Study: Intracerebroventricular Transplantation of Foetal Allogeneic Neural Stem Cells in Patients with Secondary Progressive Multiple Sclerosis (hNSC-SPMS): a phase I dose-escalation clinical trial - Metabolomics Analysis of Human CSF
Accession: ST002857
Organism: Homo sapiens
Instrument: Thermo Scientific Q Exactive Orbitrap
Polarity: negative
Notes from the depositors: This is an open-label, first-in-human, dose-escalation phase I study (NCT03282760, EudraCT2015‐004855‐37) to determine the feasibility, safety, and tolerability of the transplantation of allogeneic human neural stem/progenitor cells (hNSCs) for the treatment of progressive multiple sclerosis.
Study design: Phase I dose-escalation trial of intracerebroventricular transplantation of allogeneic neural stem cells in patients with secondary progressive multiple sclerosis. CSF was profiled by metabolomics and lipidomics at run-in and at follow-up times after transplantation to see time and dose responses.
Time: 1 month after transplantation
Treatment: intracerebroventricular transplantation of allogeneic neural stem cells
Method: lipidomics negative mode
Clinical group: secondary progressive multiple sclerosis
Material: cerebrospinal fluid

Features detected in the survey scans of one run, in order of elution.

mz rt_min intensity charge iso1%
234.872 0.85 1.4e4 - -
296.162 0.85 1.1e4 - -
151.070 0.85 9.8e3 - -
319.178 0.85 9.2e3 - -
226.108 0.85 8.9e3 - -
237.044 0.85 8.6e3 - -
190.062 0.85 8.5e3 - -
212.093 0.85 8.3e3 - -
253.120 0.85 7.2e3 - -
204.077 0.86 1.4e4 - -
169.086 0.86 9.1e3 - -
163.050 0.86 8.7e3 - -
183.067 0.86 8.3e3 - -
308.198 0.86 7.2e3 - -
301.144 0.86 6.8e3 - -
155.082 0.86 3.9e4 - -
136.050 0.86 1.8e4 - -
231.134 0.86 1.5e4 - -
146.081 0.86 1.1e4 - -
232.155 0.86 8.1e3 - -
210.088 0.86 7.8e3 - -
226.029 0.86 7.6e3 - -
153.102 0.87 9.0e4 - -
168.077 0.87 2.0e4 - -
233.129 0.87 1.4e4 - -
157.061 0.87 1.3e4 - -
257.240 0.87 1.1e4 - -
164.090 0.87 7.7e3 - -
164.046 0.87 7.4e3 - -
211.108 0.88 6.7e4 - -
177.077 0.88 4.1e4 - -
147.055 0.88 2.7e4 - -
178.061 0.88 1.8e4 - -
232.120 0.88 1.0e4 - -
466.111 0.88 8.1e3 - -
154.098 0.88 2.7e4 - -
204.903 0.88 2.5e4 - -
142.050 0.88 1.1e4 - -
231.114 0.88 8.4e3 - -
218.999 0.88 7.6e3 - -
150.066 0.89 9.7e4 - -
149.071 0.89 7.9e4 - -
125.071 0.89 2.6e4 - -
169.061 0.89 1.5e4 - -
372.066 0.89 9.3e3 - -
194.129 0.89 9.0e3 - -
136.039 0.89 7.6e3 - -
345.035 0.90 9.6e3 - -
226.156 0.90 9.2e3 - -
288.182 0.90 8.0e3 - -
199.098 0.90 7.7e3 - -
253.866 0.90 7.1e3 - -
227.093 0.91 9.5e3 - -
316.979 0.91 9.0e3 - -
189.066 0.91 7.4e3 - -
162.019 0.91 7.0e3 - -
172.087 0.91 9.3e3 - -
138.074 0.92 1.0e4 - -
498.093 0.92 9.6e3 - -
294.146 0.92 9.1e3 - -
218.104 0.92 7.9e3 - -
272.141 0.92 6.5e3 - -
237.871 0.93 1.5e4 - -
293.176 0.93 1.2e4 - -
410.987 0.93 9.7e3 - -
244.155 0.93 9.5e3 - -
351.016 0.93 9.0e3 - -
133.051 0.93 8.1e3 - -
254.865 0.93 9.0e3 - -
189.007 0.93 8.2e3 - -
181.061 0.93 7.9e3 - -
237.144 0.93 6.5e3 - -
317.162 0.93 6.4e3 - -
447.083 0.94 9.2e3 - -
307.178 0.94 8.9e3 - -
204.124 0.94 6.4e3 - -
595.101 0.94 1.1e4 - -
304.167 0.94 7.3e3 - -
201.904 0.95 1.6e4 - -
238.870 0.95 1.6e4 - -
243.135 0.95 9.6e3 - -
214.108 0.95 9.3e3 - -
159.102 0.95 9.2e3 - -
229.144 0.95 7.6e3 - -
194.883 0.95 6.5e3 - -
198.905 0.96 1.4e4 - -
282.183 0.96 8.7e3 - -
201.124 0.96 7.8e3 - -
202.939 0.96 7.7e3 - -
250.867 0.96 7.0e3 - -
218.129 0.97 1.5e4 - -
200.129 0.97 1.3e4 - -
206.906 0.97 1.2e4 - -
290.151 0.97 1.1e4 - -
242.873 0.97 9.9e3 - -
194.129 0.97 9.2e3 - -
215.140 0.97 8.8e3 - -
209.067 0.97 8.2e3 - -
225.160 0.97 1.6e4 - -
184.117 0.97 9.2e3 - -
244.109 0.97 8.4e3 - -
203.082 0.97 8.1e3 - -
218.999 0.97 7.5e3 - -
509.119 0.97 5.8e3 - -
187.108 0.98 9.2e3 - -
133.076 0.98 8.7e3 - -
170.072 0.98 8.2e3 - -
150.074 0.98 8.1e3 - -
210.133 0.98 7.1e3 - -
238.892 0.99 7.7e3 - -
324.193 0.99 7.6e3 - -
195.138 1.00 1.2e4 - -
279.172 1.00 1.0e4 - -
194.981 1.00 7.7e3 - -
164.090 1.00 6.5e3 - -
223.133 1.01 1.2e4 - -
257.140 1.01 7.4e3 - -
255.055 1.02 1.7e4 - -
237.044 1.02 1.1e4 - -
238.145 1.02 7.1e3 - -
315.193 1.02 6.5e3 - -
217.098 1.02 8.1e3 - -
183.138 1.02 7.5e3 - -
256.130 1.02 7.2e3 - -
197.154 1.02 6.8e3 - -
240.871 1.03 2.2e4 - -
399.040 1.03 1.2e4 - -
175.133 1.03 8.9e3 - -
327.193 1.03 6.5e3 - -
146.965 1.04 4.7e4 - -
229.119 1.04 7.5e3 - -
239.129 1.04 7.2e3 - -
477.249 1.04 6.3e3 - -
307.178 1.04 6.1e3 - -
272.141 1.05 1.0e4 - -
198.077 1.05 9.8e3 - -
142.040 1.05 7.9e3 - -
232.155 1.05 7.1e3 - -
190.062 1.05 6.3e3 - -
288.182 1.05 1.1e4 - -
244.997 1.05 9.4e3 - -
177.967 1.05 9.2e3 - -
270.216 1.07 1.3e4 - -
267.135 1.07 1.2e4 - -
281.249 1.07 1.2e4 - -
226.108 1.07 7.3e3 - -
143.045 1.08 6.5e4 - -
151.087 1.08 4.7e4 - -
160.935 1.08 1.3e4 - -
176.092 1.08 1.2e4 - -
328.985 1.08 8.4e3 - -
226.156 1.08 8.4e3 - -
204.124 1.08 7.9e3 - -
227.093 1.08 7.9e3 - -
272.151 1.08 7.5e3 - -
316.057 1.08 1.2e4 - -
261.145 1.08 7.5e3 - -
158.975 1.09 6.6e4 - -
305.031 1.09 9.3e3 - -
135.044 1.09 9.2e3 - -
130.086 1.09 8.1e3 - -
228.124 1.09 2.0e4 - -
168.002 1.09 1.4e4 - -
163.050 1.09 1.4e4 - -
201.103 1.09 1.1e4 - -
140.071 1.10 8.8e4 - -
223.379 1.10 6.8e4 - -
169.097 1.10 5.6e4 - -
168.066 1.10 2.3e4 - -
132.044 1.10 1.7e4 - -
143.081 1.10 1.6e4 - -
202.108 1.10 1.3e4 - -
134.071 1.10 9.8e3 - -
129.091 1.10 8.8e3 - -
167.082 1.11 7.0e4 - -
193.098 1.11 5.3e4 - -
177.103 1.11 4.4e4 - -
266.151 1.11 3.4e4 - -
267.172 1.11 3.2e4 - -
159.055 1.11 2.2e4 - -
210.113 1.11 2.2e4 - -
196.097 1.11 2.0e4 - -
198.124 1.11 2.0e4 - -
299.051 1.11 1.6e4 - -
185.129 1.11 1.5e4 - -
179.118 1.11 1.4e4 - -
158.126 1.11 9.9e3 - -
149.060 1.11 9.9e3 - -
150.074 1.11 9.0e3 - -
222.934 1.12 7.2e4 - -
194.905 1.12 5.3e4 - -
250.120 1.12 3.3e4 - -
157.035 1.12 2.8e4 - -
224.128 1.12 2.4e4 - -
508.121 1.12 1.9e4 - -
200.173 1.12 1.9e4 - -
158.071 1.12 1.7e4 - -
218.999 1.12 1.6e4 - -
162.019 1.12 1.4e4 - -
144.048 1.12 9.1e3 - -
